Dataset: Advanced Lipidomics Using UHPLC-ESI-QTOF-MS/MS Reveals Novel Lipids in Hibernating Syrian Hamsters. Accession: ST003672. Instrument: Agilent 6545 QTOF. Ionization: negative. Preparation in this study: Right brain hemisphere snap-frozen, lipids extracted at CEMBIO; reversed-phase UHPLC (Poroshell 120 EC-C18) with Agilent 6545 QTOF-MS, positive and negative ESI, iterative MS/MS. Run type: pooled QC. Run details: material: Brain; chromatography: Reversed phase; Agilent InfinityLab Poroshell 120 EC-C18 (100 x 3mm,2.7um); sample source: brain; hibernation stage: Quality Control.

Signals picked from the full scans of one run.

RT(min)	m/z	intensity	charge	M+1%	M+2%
8.17	716.514	9.5e2	-	-	-
8.17	842.590	4.9e3	1	58	-
8.17	1010.531	3.1e3	1	55	21
8.17	1092.534	1.7e3	1	62	33
8.17	147.004	1.4e3	-	-	-
8.17	582.278	1.2e3	-	-	-
8.17	925.596	1.0e3	-	-	-
8.18	775.528	1.6e3	-	-	-
8.18	873.523	9.7e2	-	-	-
8.18	954.523	9.4e2	1	55	-
8.18	642.299	8.3e2	-	-	-
8.19	481.425	2.9e3	-	-	-
8.19	796.512	1.5e3	-	-	-
8.19	724.302	9.6e2	-	-	-
8.19	1174.536	9.1e2	-	-	-
8.19	1036.525	7.9e2	-	-	-
8.20	757.538	1.9e3	1	48	20
8.20	664.281	1.6e3	1	33	-
8.20	924.592	1.3e3	-	-	-
8.20	755.542	1.1e3	-	-	-
8.20	814.540	1.0e3	-	-	-
8.20	844.596	9.4e2	-	-	-
8.22	761.540	2.6e3	1	51	16
8.22	715.973	1.8e3	-	-	-
8.24	776.525	1.7e3	1	51	-
8.24	132.922	1.1e3	-	-	-
8.25	754.538	2.1e3	-	-	-
8.25	609.528	1.6e3	-	-	-
8.25	157.086	7.9e2	-	-	-
8.26	611.499	8.4e2	1	50	-
8.27	305.022	2.1e3	-	-	-
8.27	102.974	9.4e2	-	-	-
8.27	608.525	3.1e3	-	-	-
8.28	675.022	8.5e2	-	-	-
8.29	701.512	5.3e3	1	43	11
8.29	838.552	2.1e3	1	38	-
8.29	888.569	1.9e3	1	33	-
8.29	146.968	1.2e3	-	-	-
8.29	116.972	9.7e2	-	-	-
8.29	188.963	8.1e2	-	-	-
